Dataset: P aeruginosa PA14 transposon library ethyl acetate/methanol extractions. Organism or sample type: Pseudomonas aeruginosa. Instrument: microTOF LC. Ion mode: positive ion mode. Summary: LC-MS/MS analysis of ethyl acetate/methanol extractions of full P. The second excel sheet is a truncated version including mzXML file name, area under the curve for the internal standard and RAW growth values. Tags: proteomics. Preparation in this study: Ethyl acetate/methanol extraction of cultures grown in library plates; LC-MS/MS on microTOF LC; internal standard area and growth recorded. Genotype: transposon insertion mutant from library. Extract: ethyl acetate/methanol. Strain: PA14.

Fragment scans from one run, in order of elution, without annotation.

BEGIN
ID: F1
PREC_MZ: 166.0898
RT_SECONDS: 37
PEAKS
[77.038,0.08]
[79.054,0.07]
[91.054,0.15]
[93.071,0.03]
[94.071,0.02]
[95.050,0.11]
[102.048,0.03]
[103.054,0.96]
[104.057,0.15]
[105.045,0.11]
[107.049,0.02]
[118.063,0.03]
[119.071,0.06]
[120.082,1.00]
[121.084,0.08]
[129.049,0.02]
END

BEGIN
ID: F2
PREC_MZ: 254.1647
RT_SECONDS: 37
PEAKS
[97.069,0.02]
[98.060,0.10]
[100.078,0.03]
[112.087,0.06]
[117.102,0.03]
[120.073,0.02]
[122.100,0.05]
[125.073,0.11]
[157.094,0.02]
[166.137,0.07]
[167.115,0.19]
[168.120,0.07]
[175.094,0.03]
[193.095,0.07]
[194.132,0.04]
[195.115,1.00]
[196.116,0.08]
[234.960,0.04]
END

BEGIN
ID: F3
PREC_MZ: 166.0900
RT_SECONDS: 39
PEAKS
[77.037,0.09]
[79.052,0.03]
[91.053,0.16]
[93.071,0.08]
[94.072,0.03]
[95.048,0.13]
[102.046,0.07]
[103.054,0.98]
[104.057,0.15]
[105.045,0.14]
[118.064,0.03]
[119.077,0.04]
[120.082,1.00]
[121.085,0.11]
END

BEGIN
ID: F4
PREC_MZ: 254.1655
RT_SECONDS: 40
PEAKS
[88.072,0.03]
[98.060,0.12]
[122.099,0.03]
[125.072,0.07]
[151.120,0.03]
[153.078,0.03]
[154.071,0.02]
[165.062,0.03]
[166.136,0.03]
[167.117,0.28]
[168.126,0.02]
[188.123,0.02]
[194.124,0.12]
[195.114,1.00]
[196.114,0.14]
[197.119,0.06]
[212.143,0.02]
END

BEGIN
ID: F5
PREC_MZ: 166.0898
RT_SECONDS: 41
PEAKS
[77.036,0.07]
[78.042,0.03]
[79.052,0.02]
[91.054,0.12]
[93.068,0.09]
[95.049,0.11]
[102.047,0.03]
[103.054,1.00]
[104.056,0.13]
[105.044,0.19]
[107.054,0.02]
[118.067,0.03]
[119.079,0.03]
[120.082,0.75]
[121.084,0.06]
END

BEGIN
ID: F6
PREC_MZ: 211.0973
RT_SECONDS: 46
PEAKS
[84.954,0.21]
[129.099,0.14]
[136.942,0.13]
[140.048,0.13]
[162.103,0.33]
[168.068,0.58]
[169.066,0.19]
[182.079,0.19]
[183.093,0.41]
[184.097,0.25]
[194.079,0.13]
[196.065,1.00]
[197.128,0.16]
END

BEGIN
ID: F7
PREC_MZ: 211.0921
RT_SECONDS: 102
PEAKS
[71.073,0.06]
[110.074,0.16]
[114.093,0.07]
[120.989,0.07]
[139.084,0.06]
[140.056,0.07]
[146.055,0.10]
[154.065,0.06]
[156.079,0.15]
[167.062,0.09]
[168.069,0.81]
[169.068,0.23]
[172.029,0.07]
[181.082,0.06]
[183.094,0.50]
[193.077,0.06]
[196.063,1.00]
[197.065,0.17]
END

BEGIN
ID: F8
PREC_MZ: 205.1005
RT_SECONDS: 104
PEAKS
[91.057,0.40]
[115.055,0.39]
[118.068,1.00]
[119.071,0.29]
[130.069,0.22]
[131.069,0.11]
[132.083,0.41]
[142.066,0.28]
[143.071,0.70]
[144.079,0.70]
[145.087,0.21]
[146.059,0.96]
[147.057,0.10]
[159.090,0.25]
[170.061,0.50]
[171.064,0.14]
[188.068,0.12]
[189.068,0.16]
END

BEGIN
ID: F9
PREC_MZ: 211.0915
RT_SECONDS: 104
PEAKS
[70.066,0.06]
[83.063,0.08]
[105.061,0.06]
[110.072,0.10]
[111.077,0.06]
[141.053,0.05]
[144.073,0.06]
[168.070,0.67]
[169.067,0.12]
[177.999,0.06]
[183.094,0.36]
[184.094,0.12]
[188.963,0.06]
[193.077,0.07]
[194.088,0.08]
[196.063,0.36]
[197.067,0.30]
[211.088,1.00]
END

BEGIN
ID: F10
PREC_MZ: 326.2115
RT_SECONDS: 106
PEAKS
[70.061,0.06]
[86.096,0.05]
[96.076,0.04]
[98.060,0.06]
[99.060,0.04]
[116.069,0.16]
[146.062,0.04]
[147.104,0.03]
[180.046,0.04]
[182.113,0.04]
[183.147,0.03]
[212.096,0.04]
[213.124,1.00]
[214.124,0.12]
[228.065,0.04]
[229.156,0.03]
[244.164,0.05]
[293.143,0.04]
END

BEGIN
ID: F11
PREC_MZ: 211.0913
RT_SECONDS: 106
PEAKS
[83.061,0.06]
[105.035,0.06]
[106.043,0.07]
[110.071,0.21]
[111.077,0.05]
[142.054,0.07]
[156.078,0.08]
[166.062,0.06]
[168.069,1.00]
[169.072,0.21]
[170.075,0.05]
[181.073,0.06]
[183.090,0.45]
[184.093,0.09]
[190.007,0.05]
[196.064,0.74]
[197.065,0.19]
[207.130,0.05]
END

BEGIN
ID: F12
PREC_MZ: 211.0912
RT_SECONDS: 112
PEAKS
[110.074,0.04]
[118.050,0.02]
[142.055,0.02]
[167.064,0.02]
[168.069,1.00]
[169.073,0.19]
[181.076,0.03]
[182.081,0.05]
[183.092,0.36]
[184.093,0.07]
[193.077,0.04]
[194.083,0.02]
[196.065,0.53]
[197.072,0.07]
END

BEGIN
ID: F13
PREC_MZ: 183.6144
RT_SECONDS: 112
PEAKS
[70.061,0.03]
[77.040,0.04]
[82.052,0.06]
[83.060,0.23]
[86.094,0.12]
[87.100,0.04]
[93.045,0.11]
[95.067,0.03]
[108.055,0.04]
[110.072,1.00]
[111.076,0.15]
[116.069,0.04]
[155.080,0.04]
[156.073,0.07]
[159.018,0.06]
[165.136,0.04]
[168.073,0.04]
END

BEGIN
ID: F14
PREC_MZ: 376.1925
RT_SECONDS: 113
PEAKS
[70.072,0.10]
[123.087,0.12]
[125.075,0.29]
[136.079,0.10]
[153.104,0.35]
[181.095,0.30]
[182.101,0.10]
[211.145,0.14]
[229.156,0.56]
[230.155,0.11]
[239.140,1.00]
[240.146,0.11]
[245.102,0.16]
[267.143,0.18]
[268.142,0.12]
[295.180,0.15]
[312.195,0.74]
[313.190,0.27]
END

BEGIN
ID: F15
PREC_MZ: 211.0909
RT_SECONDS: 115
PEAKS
[71.068,0.08]
[92.046,0.04]
[98.060,0.10]
[107.050,0.07]
[125.076,0.06]
[155.151,0.07]
[167.060,0.09]
[168.066,1.00]
[169.073,0.34]
[171.879,0.05]
[176.023,0.05]
[181.080,0.08]
[183.094,0.49]
[184.094,0.09]
[196.064,0.33]
[197.064,0.17]
[198.060,0.08]
[201.049,0.05]
END

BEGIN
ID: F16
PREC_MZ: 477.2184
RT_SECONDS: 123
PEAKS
[150.055,0.24]
[151.062,0.58]
[157.098,0.24]
[167.080,0.18]
[168.065,0.29]
[214.052,0.58]
[217.118,0.16]
[227.112,0.16]
[229.153,1.00]
[230.157,0.24]
[235.068,0.32]
[237.124,0.34]
[238.123,0.15]
[249.091,0.26]
[263.060,0.19]
[281.081,0.30]
[378.126,0.68]
[379.132,0.18]
END

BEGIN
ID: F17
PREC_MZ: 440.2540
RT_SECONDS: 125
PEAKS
[86.097,0.10]
[116.071,0.10]
[166.082,0.06]
[167.079,0.12]
[171.078,0.09]
[183.147,0.23]
[184.112,0.15]
[186.128,0.09]
[195.076,0.15]
[196.058,0.17]
[211.058,0.07]
[211.143,0.13]
[212.105,1.00]
[229.153,0.39]
[230.129,0.12]
[310.137,0.11]
[326.200,0.09]
[327.178,0.11]
END

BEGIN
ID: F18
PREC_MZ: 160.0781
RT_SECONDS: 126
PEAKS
[77.036,0.04]
[79.055,0.02]
[91.052,0.03]
[92.052,0.03]
[95.048,0.10]
[97.053,0.03]
[103.052,0.02]
[116.056,0.03]
[117.056,0.12]
[118.067,0.12]
[120.044,0.04]
[130.061,0.03]
[131.069,0.07]
[132.073,0.05]
[140.051,0.03]
[145.070,0.03]
[158.070,0.03]
[160.076,1.00]
END

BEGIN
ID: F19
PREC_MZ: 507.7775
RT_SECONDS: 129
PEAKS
[110.072,0.34]
[155.093,0.26]
[191.079,0.22]
[208.111,0.20]
[217.119,1.00]
[218.118,0.27]
[235.125,0.19]
[237.121,0.40]
[248.114,0.18]
[266.126,0.29]
[314.171,0.63]
[327.151,0.20]
[328.147,0.23]
[345.171,0.21]
[363.184,0.53]
[473.228,0.17]
[474.216,0.38]
[491.250,0.21]
END

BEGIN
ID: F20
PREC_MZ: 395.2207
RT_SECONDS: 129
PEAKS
[70.062,0.30]
[110.069,0.56]
[155.096,0.62]
[183.147,0.13]
[209.099,0.15]
[211.146,0.12]
[217.122,0.21]
[218.117,0.19]
[221.107,0.23]
[231.084,0.12]
[248.124,0.13]
[249.100,0.62]
[266.127,1.00]
[285.156,0.13]
[300.148,0.16]
[314.170,0.13]
[322.170,0.17]
[346.155,0.13]
END

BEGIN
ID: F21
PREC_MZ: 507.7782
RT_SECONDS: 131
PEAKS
[110.071,0.16]
[181.095,0.12]
[183.148,0.13]
[191.084,0.20]
[208.112,0.16]
[217.119,1.00]
[237.118,0.15]
[266.126,0.25]
[314.171,0.70]
[328.186,0.18]
[337.697,0.11]
[345.161,0.14]
[346.149,0.26]
[363.181,0.24]
[446.213,0.13]
[474.217,0.16]
[475.208,0.10]
[491.241,0.12]
END

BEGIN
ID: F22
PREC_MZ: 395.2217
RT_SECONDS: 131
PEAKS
[84.042,0.12]
[110.072,0.63]
[123.052,0.15]
[155.093,0.54]
[199.106,0.14]
[217.118,0.51]
[221.103,0.23]
[249.098,0.50]
[250.096,0.14]
[266.123,1.00]
[267.129,0.18]
[314.164,0.13]
[322.175,0.14]
[328.150,0.13]
[339.203,0.14]
[345.165,0.16]
[346.167,0.11]
[363.172,0.11]
END

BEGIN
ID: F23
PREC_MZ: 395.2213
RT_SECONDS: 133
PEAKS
[70.062,0.17]
[110.072,1.00]
[138.066,0.12]
[155.094,0.79]
[178.135,0.10]
[181.102,0.15]
[183.154,0.16]
[196.116,0.18]
[217.118,0.39]
[221.104,0.10]
[226.118,0.20]
[249.102,0.47]
[266.127,0.91]
[300.161,0.10]
[321.202,0.10]
[328.144,0.20]
[346.158,0.17]
[363.171,0.23]
END

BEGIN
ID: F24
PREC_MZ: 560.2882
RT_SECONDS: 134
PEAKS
[84.040,0.11]
[152.078,0.16]
[169.099,0.15]
[174.092,0.11]
[175.111,0.12]
[203.104,0.34]
[217.116,1.00]
[218.120,0.19]
[222.127,0.11]
[225.129,0.11]
[231.102,0.41]
[245.117,0.64]
[247.052,0.10]
[254.196,0.10]
[273.122,0.10]
[285.145,0.11]
[310.674,0.13]
[360.201,0.19]
END

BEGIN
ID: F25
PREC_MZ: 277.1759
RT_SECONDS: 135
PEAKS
[70.002,0.09]
[70.063,0.30]
[84.047,0.28]
[86.094,0.15]
[102.051,0.15]
[116.090,0.11]
[133.091,0.09]
[142.115,0.12]
[147.075,0.23]
[165.136,0.09]
[169.133,0.56]
[181.126,0.12]
[183.147,1.00]
[195.146,0.14]
[211.141,0.63]
[227.107,0.17]
[244.133,0.37]
[264.216,0.13]
END

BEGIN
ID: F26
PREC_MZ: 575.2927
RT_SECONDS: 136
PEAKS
[120.082,0.14]
[195.117,0.16]
[213.119,0.18]
[216.107,0.15]
[217.130,0.96]
[218.137,0.19]
[226.109,0.13]
[244.130,0.20]
[245.135,0.51]
[246.132,0.27]
[266.110,0.25]
[328.222,0.21]
[331.159,0.70]
[428.211,1.00]
[429.227,0.14]
[430.216,0.15]
[447.255,0.22]
[477.812,0.14]
END

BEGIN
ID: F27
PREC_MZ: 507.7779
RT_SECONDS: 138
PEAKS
[104.052,0.22]
[155.088,0.19]
[188.077,0.29]
[213.121,0.20]
[215.133,0.17]
[217.122,1.00]
[227.063,0.19]
[233.093,0.35]
[235.111,0.18]
[247.126,0.38]
[249.099,0.16]
[266.126,0.16]
[314.173,0.27]
[324.129,0.16]
[328.165,0.20]
[363.180,0.28]
[447.274,0.15]
[493.205,0.19]
END

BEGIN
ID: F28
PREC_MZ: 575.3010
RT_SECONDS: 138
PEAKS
[70.066,0.17]
[120.083,0.23]
[126.054,0.12]
[195.113,0.12]
[198.127,0.18]
[216.101,0.20]
[217.134,0.81]
[218.143,0.12]
[226.120,0.39]
[234.109,0.28]
[245.127,0.46]
[246.127,0.23]
[331.161,1.00]
[332.174,0.16]
[350.209,0.15]
[428.212,0.83]
[429.220,0.34]
[575.305,0.25]
END

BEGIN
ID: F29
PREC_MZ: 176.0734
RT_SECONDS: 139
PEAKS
[89.044,0.04]
[92.051,0.08]
[103.058,0.07]
[106.063,0.04]
[116.042,0.04]
[118.042,0.04]
[120.052,0.06]
[130.066,0.36]
[131.069,0.07]
[134.056,0.12]
[158.057,0.16]
[159.069,1.00]
[160.070,0.19]
[161.074,0.06]
[162.059,0.08]
[174.096,0.06]
[176.074,0.12]
END

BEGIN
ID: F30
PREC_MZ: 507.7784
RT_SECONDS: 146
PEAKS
[110.074,0.17]
[155.095,0.36]
[181.098,0.27]
[208.105,0.24]
[217.117,0.95]
[227.110,0.17]
[232.126,0.26]
[266.126,0.18]
[300.142,0.21]
[314.167,1.00]
[328.157,0.18]
[345.169,0.31]
[363.179,0.55]
[446.216,0.17]
[474.208,0.31]
[475.202,0.19]
[476.244,0.17]
[491.239,0.24]
END

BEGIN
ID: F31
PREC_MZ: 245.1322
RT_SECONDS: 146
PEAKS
[70.063,0.08]
[79.056,0.06]
[93.070,0.06]
[98.048,0.05]
[103.055,0.07]
[120.083,0.22]
[121.080,0.05]
[126.047,0.06]
[153.065,0.09]
[154.074,1.00]
[155.076,0.10]
[168.023,0.06]
[170.095,0.14]
[172.114,0.30]
[200.101,0.08]
[218.145,0.05]
[220.136,0.07]
[245.132,0.12]
END

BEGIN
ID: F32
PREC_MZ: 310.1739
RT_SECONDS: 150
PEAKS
[70.065,0.26]
[84.081,0.24]
[98.060,0.06]
[103.056,0.07]
[104.050,0.23]
[120.081,0.41]
[125.072,0.06]
[129.101,0.08]
[130.087,0.20]
[147.116,0.28]
[148.115,0.09]
[209.129,0.14]
[217.135,0.63]
[226.157,0.13]
[227.146,0.07]
[244.168,1.00]
[245.163,0.16]
[300.170,0.25]
END

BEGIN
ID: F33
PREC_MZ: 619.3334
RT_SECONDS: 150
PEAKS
[126.054,0.09]
[129.098,0.11]
[147.112,0.07]
[155.080,0.08]
[217.134,0.15]
[226.156,0.10]
[227.161,0.07]
[229.105,0.15]
[244.167,1.00]
[245.166,0.08]
[310.112,0.07]
[373.219,0.07]
[376.172,0.34]
[377.177,0.09]
[391.236,0.14]
[488.291,0.14]
[569.348,0.08]
[619.326,0.27]
END

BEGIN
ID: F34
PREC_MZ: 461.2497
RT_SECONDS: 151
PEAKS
[70.064,0.16]
[71.068,0.21]
[148.065,0.13]
[157.097,0.64]
[169.135,0.41]
[197.128,0.42]
[205.102,0.35]
[229.157,0.79]
[230.155,0.21]
[245.132,0.14]
[263.141,1.00]
[264.146,0.20]
[286.103,0.12]
[339.241,0.12]
[348.193,0.14]
[360.192,0.92]
[361.192,0.33]
[365.127,0.14]
END

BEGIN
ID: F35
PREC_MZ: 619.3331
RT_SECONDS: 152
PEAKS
[104.053,0.18]
[120.084,0.15]
[129.097,0.10]
[147.110,0.24]
[201.108,0.14]
[211.141,0.06]
[217.130,0.24]
[229.102,0.17]
[244.164,1.00]
[245.135,0.10]
[263.134,0.08]
[328.161,0.07]
[358.161,0.13]
[360.191,0.07]
[376.171,0.24]
[391.235,0.24]
[488.285,0.15]
[619.329,0.26]
END

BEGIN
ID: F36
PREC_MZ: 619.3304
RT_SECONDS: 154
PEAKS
[104.054,0.08]
[120.079,0.09]
[167.082,0.12]
[214.124,0.08]
[217.132,0.69]
[218.140,0.12]
[226.163,0.10]
[229.102,0.20]
[244.167,1.00]
[245.149,0.09]
[246.156,0.07]
[259.072,0.13]
[356.125,0.09]
[360.192,0.07]
[376.167,0.31]
[399.143,0.07]
[617.331,0.08]
[619.332,0.33]
END

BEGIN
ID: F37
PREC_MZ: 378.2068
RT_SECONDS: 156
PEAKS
[70.064,0.22]
[86.093,0.31]
[141.103,0.14]
[157.061,0.44]
[167.083,0.56]
[175.071,0.42]
[183.152,0.27]
[184.105,0.35]
[195.078,0.16]
[201.123,0.17]
[203.067,0.46]
[212.102,0.55]
[229.156,1.00]
[230.155,0.16]
[239.141,0.26]
[308.168,0.12]
[309.149,0.28]
[375.833,0.12]
END

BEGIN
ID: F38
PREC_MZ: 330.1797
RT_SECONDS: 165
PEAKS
[70.063,0.54]
[84.045,0.32]
[120.083,0.36]
[141.104,0.27]
[151.089,0.24]
[164.081,0.17]
[169.097,0.89]
[183.107,0.29]
[199.108,0.29]
[200.119,0.18]
[217.132,1.00]
[227.108,0.28]
[245.129,0.35]
[246.121,0.21]
[270.160,0.30]
[298.158,0.57]
[299.158,0.29]
[316.167,0.28]
END

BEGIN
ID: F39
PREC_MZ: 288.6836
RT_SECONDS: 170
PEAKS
[70.066,0.27]
[86.095,0.09]
[99.085,0.07]
[110.071,1.00]
[111.072,0.19]
[116.071,0.19]
[137.091,0.07]
[177.099,0.07]
[178.137,0.41]
[183.155,0.08]
[189.050,0.07]
[193.127,0.08]
[221.158,0.07]
[223.152,0.47]
[231.097,0.07]
[235.126,0.09]
[237.065,0.07]
[251.153,0.21]
END

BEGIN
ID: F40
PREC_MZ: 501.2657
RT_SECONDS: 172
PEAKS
[70.061,0.20]
[120.082,0.11]
[136.078,0.28]
[155.083,0.33]
[183.151,0.21]
[204.140,0.23]
[213.088,0.29]
[217.136,0.21]
[230.115,1.00]
[233.128,0.31]
[240.177,0.11]
[245.128,0.18]
[252.136,0.35]
[261.125,0.21]
[301.187,0.11]
[337.224,0.33]
[365.212,0.19]
[408.195,0.13]
END

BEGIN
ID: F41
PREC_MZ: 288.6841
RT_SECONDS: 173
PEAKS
[69.051,0.03]
[70.064,0.10]
[93.065,0.03]
[95.060,0.07]
[110.071,1.00]
[111.073,0.07]
[116.071,0.10]
[138.063,0.03]
[145.078,0.03]
[178.133,0.50]
[179.131,0.11]
[183.216,0.03]
[190.077,0.03]
[206.133,0.05]
[223.155,0.29]
[234.128,0.07]
[251.149,0.26]
[270.178,0.08]
END

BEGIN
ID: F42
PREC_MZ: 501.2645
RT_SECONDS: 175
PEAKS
[127.086,0.15]
[133.059,0.12]
[136.075,0.14]
[155.085,0.46]
[183.149,0.26]
[213.090,0.55]
[217.140,0.40]
[224.141,0.14]
[230.114,1.00]
[231.118,0.19]
[233.130,0.18]
[252.135,0.24]
[261.126,0.22]
[268.163,0.14]
[301.196,0.17]
[337.222,0.32]
[338.218,0.24]
[365.209,0.14]
END

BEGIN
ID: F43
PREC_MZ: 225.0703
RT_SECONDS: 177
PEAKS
[138.963,0.04]
[152.054,0.09]
[153.047,0.04]
[154.960,0.04]
[159.065,0.08]
[171.060,0.07]
[179.060,1.00]
[180.067,0.14]
[181.048,0.04]
[194.905,0.04]
[197.074,0.08]
[198.068,0.04]
[206.068,0.04]
[207.057,0.34]
[208.050,0.04]
[212.050,0.06]
[213.118,0.04]
[225.074,0.17]
END

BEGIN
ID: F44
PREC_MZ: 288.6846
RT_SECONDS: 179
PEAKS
[70.065,0.13]
[86.095,0.03]
[93.041,0.03]
[95.060,0.06]
[110.072,1.00]
[111.075,0.08]
[116.071,0.18]
[117.074,0.04]
[122.064,0.04]
[135.076,0.03]
[178.135,0.44]
[179.137,0.09]
[193.132,0.04]
[206.125,0.06]
[223.155,0.49]
[224.161,0.11]
[233.139,0.04]
[251.148,0.16]
END

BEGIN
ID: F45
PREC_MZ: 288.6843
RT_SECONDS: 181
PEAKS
[81.057,0.05]
[83.059,0.06]
[86.097,0.09]
[95.054,0.09]
[96.082,0.04]
[110.070,1.00]
[111.073,0.10]
[112.092,0.05]
[116.074,0.12]
[138.063,0.13]
[149.121,0.09]
[162.062,0.05]
[178.136,0.47]
[183.087,0.05]
[188.122,0.05]
[207.122,0.10]
[223.156,0.45]
[225.157,0.05]
END

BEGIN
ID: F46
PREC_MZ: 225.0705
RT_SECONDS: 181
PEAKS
[102.032,0.05]
[146.062,0.05]
[149.023,0.03]
[152.052,0.17]
[153.125,0.04]
[156.081,0.05]
[170.070,0.04]
[171.065,0.11]
[177.956,0.03]
[179.061,1.00]
[180.064,0.16]
[181.072,0.07]
[186.082,0.04]
[196.128,0.03]
[197.079,0.04]
[198.088,0.07]
[207.055,0.37]
[208.059,0.08]
END

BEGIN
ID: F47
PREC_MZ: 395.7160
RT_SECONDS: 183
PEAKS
[70.066,0.22]
[119.048,0.12]
[120.083,0.24]
[132.078,0.16]
[136.073,1.00]
[148.072,0.12]
[155.083,0.21]
[217.135,0.90]
[218.138,0.23]
[229.150,0.47]
[233.128,0.41]
[234.023,0.13]
[245.140,0.16]
[261.123,0.46]
[287.171,0.14]
[318.132,0.13]
[333.141,0.13]
[383.221,0.31]
END

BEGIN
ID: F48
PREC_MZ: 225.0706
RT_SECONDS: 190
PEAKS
[130.042,0.06]
[135.077,0.05]
[136.042,0.05]
[150.041,0.04]
[152.049,0.18]
[170.062,0.14]
[171.057,0.05]
[178.032,0.05]
[179.062,1.00]
[180.058,0.18]
[181.066,0.04]
[182.082,0.05]
[184.062,0.05]
[197.078,0.05]
[198.096,0.09]
[206.060,0.05]
[207.057,0.43]
[208.056,0.10]
END

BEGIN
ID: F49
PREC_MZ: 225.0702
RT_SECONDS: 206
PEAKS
[152.049,0.05]
[153.046,0.04]
[170.064,0.02]
[171.053,0.05]
[179.061,1.00]
[180.063,0.14]
[197.071,0.08]
[207.056,0.35]
[208.058,0.09]
[225.066,0.12]
END

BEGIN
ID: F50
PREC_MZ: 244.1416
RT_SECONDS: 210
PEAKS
[130.065,0.26]
[137.062,0.18]
[138.131,0.16]
[144.039,0.18]
[146.055,0.26]
[158.060,0.40]
[159.071,1.00]
[160.078,0.26]
[162.057,0.51]
[163.152,0.16]
[172.075,0.45]
[173.076,0.25]
[175.067,0.45]
[176.066,0.18]
[183.064,0.22]
[197.080,0.23]
[212.113,0.19]
[216.103,0.26]
END

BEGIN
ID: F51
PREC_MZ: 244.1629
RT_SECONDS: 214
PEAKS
[146.059,0.09]
[148.064,0.09]
[156.078,0.20]
[159.068,1.00]
[160.072,0.10]
[162.070,0.11]
[168.105,0.12]
[171.069,0.09]
[172.077,0.32]
[173.075,0.10]
[184.074,0.39]
[185.087,0.39]
[186.061,0.09]
[188.096,0.11]
[198.095,0.16]
[213.109,0.15]
[226.124,0.11]
[242.148,0.14]
END

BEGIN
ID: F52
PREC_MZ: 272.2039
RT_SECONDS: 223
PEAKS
[133.054,0.09]
[144.082,0.07]
[146.055,0.05]
[159.068,0.42]
[160.072,0.09]
[168.079,0.21]
[169.082,0.08]
[172.079,0.47]
[173.090,0.07]
[176.074,0.11]
[183.093,0.06]
[184.075,0.60]
[185.080,0.19]
[186.091,0.19]
[218.032,0.06]
[241.899,0.06]
[270.185,0.45]
[272.203,1.00]
END

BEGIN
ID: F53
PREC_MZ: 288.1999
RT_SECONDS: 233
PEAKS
[158.058,0.09]
[159.067,0.46]
[160.072,0.14]
[172.074,0.12]
[175.068,0.12]
[176.069,0.12]
[183.069,0.10]
[184.074,0.30]
[186.094,0.12]
[188.071,0.14]
[198.091,0.16]
[199.102,0.08]
[226.121,0.05]
[240.135,0.06]
[270.185,1.00]
[271.186,0.13]
[286.179,0.31]
[288.196,0.42]
END

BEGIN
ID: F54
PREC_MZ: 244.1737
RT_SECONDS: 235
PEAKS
[92.064,0.02]
[117.053,0.02]
[131.025,0.02]
[146.067,0.03]
[147.061,0.03]
[158.057,0.04]
[159.069,0.51]
[160.072,0.20]
[168.081,0.03]
[172.073,0.21]
[173.081,0.08]
[175.001,0.03]
[175.061,0.10]
[184.079,0.21]
[185.086,0.03]
[228.132,0.02]
[242.159,0.06]
[244.171,1.00]
END

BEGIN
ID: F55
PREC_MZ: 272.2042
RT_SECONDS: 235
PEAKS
[123.108,0.02]
[145.047,0.03]
[159.069,0.25]
[160.071,0.07]
[162.062,0.03]
[168.078,0.02]
[172.075,0.22]
[173.084,0.17]
[175.067,0.11]
[184.075,0.26]
[185.082,0.16]
[186.093,0.07]
[188.075,0.04]
[198.099,0.04]
[199.092,0.06]
[225.205,0.03]
[270.187,0.36]
[272.201,1.00]
END

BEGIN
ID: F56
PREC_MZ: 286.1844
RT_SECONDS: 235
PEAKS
[159.069,0.85]
[160.080,0.33]
[162.053,0.30]
[171.067,0.21]
[172.079,0.35]
[175.064,0.53]
[181.984,0.18]
[183.069,0.26]
[184.075,0.79]
[186.055,0.51]
[187.060,0.17]
[188.070,0.25]
[198.092,0.47]
[199.071,0.19]
[212.108,0.34]
[270.189,0.42]
[284.164,0.25]
[286.181,1.00]
END

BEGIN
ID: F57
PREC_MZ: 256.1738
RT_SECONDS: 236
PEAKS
[130.071,0.20]
[132.044,0.18]
[145.055,0.13]
[146.063,0.21]
[159.065,0.68]
[160.072,0.13]
[162.054,0.28]
[172.078,0.24]
[174.062,0.30]
[175.063,0.31]
[183.072,0.34]
[184.074,1.00]
[185.081,0.23]
[186.059,0.48]
[198.090,0.90]
[202.089,0.13]
[212.107,0.30]
[256.173,0.14]
END

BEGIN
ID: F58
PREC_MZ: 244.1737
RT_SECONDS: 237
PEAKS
[146.060,0.02]
[158.065,0.02]
[159.068,0.65]
[160.070,0.12]
[168.082,0.07]
[169.080,0.02]
[172.075,0.21]
[173.082,0.06]
[175.059,0.07]
[176.065,0.02]
[183.069,0.02]
[184.075,0.35]
[185.084,0.16]
[186.086,0.09]
[187.100,0.02]
[198.091,0.02]
[242.154,0.33]
[244.171,1.00]
END

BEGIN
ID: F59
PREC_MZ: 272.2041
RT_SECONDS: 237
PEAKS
[159.068,0.43]
[160.073,0.04]
[161.081,0.02]
[168.085,0.04]
[172.078,0.19]
[175.059,0.08]
[184.076,0.16]
[185.082,0.18]
[186.085,0.04]
[187.101,0.02]
[188.070,0.04]
[203.860,0.02]
[216.125,0.02]
[227.131,0.02]
[227.939,0.02]
[238.116,0.02]
[270.185,0.30]
[272.202,1.00]
END

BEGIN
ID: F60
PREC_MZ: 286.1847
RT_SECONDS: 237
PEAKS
[130.064,0.24]
[146.061,0.30]
[158.063,0.42]
[159.071,0.43]
[160.072,0.31]
[173.084,0.22]
[174.056,0.36]
[175.066,0.35]
[177.039,0.17]
[184.076,0.34]
[186.087,0.47]
[188.072,0.40]
[198.092,1.00]
[199.098,0.22]
[212.102,0.20]
[226.130,0.24]
[240.137,0.20]
[284.197,0.23]
END

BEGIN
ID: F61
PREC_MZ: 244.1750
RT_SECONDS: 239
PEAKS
[130.067,0.02]
[158.061,0.02]
[159.069,0.41]
[160.074,0.05]
[161.075,0.01]
[172.076,0.17]
[173.082,0.03]
[244.172,1.00]
END

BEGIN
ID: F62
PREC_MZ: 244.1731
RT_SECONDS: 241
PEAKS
[88.072,0.03]
[116.069,0.04]
[154.057,0.03]
[158.066,0.04]
[159.070,0.49]
[160.072,0.06]
[172.077,0.25]
[173.082,0.12]
[174.067,0.02]
[176.070,0.03]
[184.073,0.07]
[185.086,0.07]
[185.969,0.02]
[186.063,0.05]
[188.072,0.11]
[196.100,0.03]
[242.156,0.05]
[244.169,1.00]
END

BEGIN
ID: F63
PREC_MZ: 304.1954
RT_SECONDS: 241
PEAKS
[130.060,0.05]
[132.044,0.07]
[158.057,0.09]
[159.066,0.24]
[160.079,0.09]
[175.066,0.07]
[176.072,0.10]
[183.069,0.06]
[184.080,0.18]
[185.081,0.05]
[188.073,0.06]
[198.092,0.13]
[210.090,0.07]
[268.168,0.05]
[286.182,1.00]
[287.184,0.31]
[302.166,0.06]
[304.196,0.11]
END

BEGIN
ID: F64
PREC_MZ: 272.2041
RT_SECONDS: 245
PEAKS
[156.073,0.02]
[158.061,0.03]
[159.069,0.37]
[160.075,0.06]
[161.075,0.01]
[168.082,0.06]
[169.083,0.02]
[171.064,0.01]
[172.078,0.22]
[173.080,0.06]
[175.063,0.06]
[184.075,0.28]
[185.084,0.30]
[186.090,0.07]
[187.089,0.02]
[198.090,0.06]
[270.188,0.45]
[272.202,1.00]
END

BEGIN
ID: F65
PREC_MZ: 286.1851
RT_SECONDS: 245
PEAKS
[147.069,0.14]
[158.063,0.29]
[159.067,1.00]
[160.072,0.13]
[162.055,0.43]
[172.075,0.34]
[174.052,0.14]
[175.062,0.85]
[176.067,0.20]
[184.072,0.41]
[185.080,0.15]
[186.087,0.31]
[188.067,0.15]
[198.092,0.31]
[200.110,0.16]
[202.084,0.24]
[244.164,0.11]
[284.190,0.11]
END

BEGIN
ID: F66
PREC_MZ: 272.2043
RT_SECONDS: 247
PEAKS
[144.049,0.02]
[146.062,0.04]
[158.060,0.03]
[159.068,0.54]
[160.073,0.10]
[168.082,0.05]
[172.076,0.20]
[173.082,0.08]
[175.063,0.05]
[184.076,0.36]
[185.083,0.22]
[186.089,0.11]
[188.068,0.02]
[198.090,0.04]
[200.107,0.02]
[229.165,0.03]
[270.186,0.48]
[272.202,1.00]
END

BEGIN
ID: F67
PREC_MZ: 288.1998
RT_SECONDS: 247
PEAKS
[146.062,0.18]
[158.054,0.18]
[159.070,0.75]
[160.074,0.16]
[162.055,0.48]
[172.077,0.20]
[173.084,0.20]
[174.058,0.16]
[175.065,0.58]
[176.068,0.28]
[183.071,0.16]
[184.077,0.35]
[185.079,0.12]
[186.088,0.26]
[188.072,0.24]
[196.073,0.12]
[198.095,0.55]
[286.180,1.00]
END

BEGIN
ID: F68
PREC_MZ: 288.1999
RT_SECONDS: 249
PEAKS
[146.062,0.11]
[158.060,0.05]
[159.069,0.22]
[160.071,0.11]
[162.057,0.10]
[172.074,0.07]
[175.065,0.24]
[176.072,0.05]
[183.069,0.08]
[184.075,0.13]
[185.079,0.06]
[186.075,0.04]
[188.072,0.09]
[198.093,0.17]
[201.081,0.05]
[203.088,0.05]
[286.179,0.37]
[288.196,1.00]
END

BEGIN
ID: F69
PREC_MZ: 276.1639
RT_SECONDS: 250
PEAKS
[133.050,0.06]
[147.065,0.10]
[159.068,0.07]
[160.072,0.06]
[172.084,0.08]
[173.084,0.06]
[175.064,0.64]
[176.074,0.08]
[177.065,0.05]
[186.093,0.21]
[188.069,0.22]
[200.074,0.10]
[202.085,0.09]
[212.096,0.06]
[242.157,0.06]
[273.206,0.19]
[274.185,1.00]
[276.163,0.19]
END

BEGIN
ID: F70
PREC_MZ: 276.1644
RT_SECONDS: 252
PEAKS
[133.047,0.07]
[146.063,0.09]
[147.071,0.08]
[159.068,0.38]
[160.074,0.12]
[161.074,0.06]
[172.080,0.14]
[173.078,0.09]
[175.064,1.00]
[176.067,0.15]
[176.904,0.07]
[188.073,0.36]
[189.075,0.17]
[202.083,0.12]
[203.090,0.08]
[233.137,0.07]
[273.206,0.15]
[274.185,0.95]
END

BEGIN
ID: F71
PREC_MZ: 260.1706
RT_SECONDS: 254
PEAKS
[130.065,0.01]
[146.060,0.05]
[147.068,0.09]
[148.069,0.01]
[175.065,0.34]
[176.068,0.06]
[188.071,0.08]
[189.077,0.02]
[260.167,1.00]
END

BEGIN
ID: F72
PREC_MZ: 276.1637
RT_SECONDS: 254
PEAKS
[146.055,0.13]
[147.071,0.06]
[159.072,0.13]
[160.071,0.09]
[172.072,0.19]
[173.076,0.05]
[175.062,0.52]
[176.067,0.04]
[180.893,0.05]
[186.091,0.11]
[188.075,0.10]
[193.130,0.04]
[200.113,0.05]
[202.091,0.11]
[242.146,0.06]
[273.202,0.16]
[274.184,1.00]
[276.166,0.16]
END

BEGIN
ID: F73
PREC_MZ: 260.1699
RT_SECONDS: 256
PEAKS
[146.061,0.15]
[147.068,0.21]
[148.070,0.02]
[159.066,0.03]
[174.052,0.03]
[175.064,1.00]
[176.066,0.18]
[186.055,0.04]
[188.070,0.29]
[189.075,0.06]
[202.087,0.02]
[258.176,0.04]
END

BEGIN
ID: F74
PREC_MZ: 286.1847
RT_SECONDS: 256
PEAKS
[146.060,0.63]
[158.062,0.40]
[159.068,1.00]
[162.054,0.91]
[172.078,0.37]
[173.079,0.20]
[175.063,0.85]
[176.069,0.28]
[183.064,0.21]
[184.074,0.64]
[185.080,0.26]
[186.063,0.57]
[188.066,0.25]
[198.091,0.79]
[199.094,0.23]
[200.092,0.19]
[212.105,0.27]
[240.138,0.19]
END
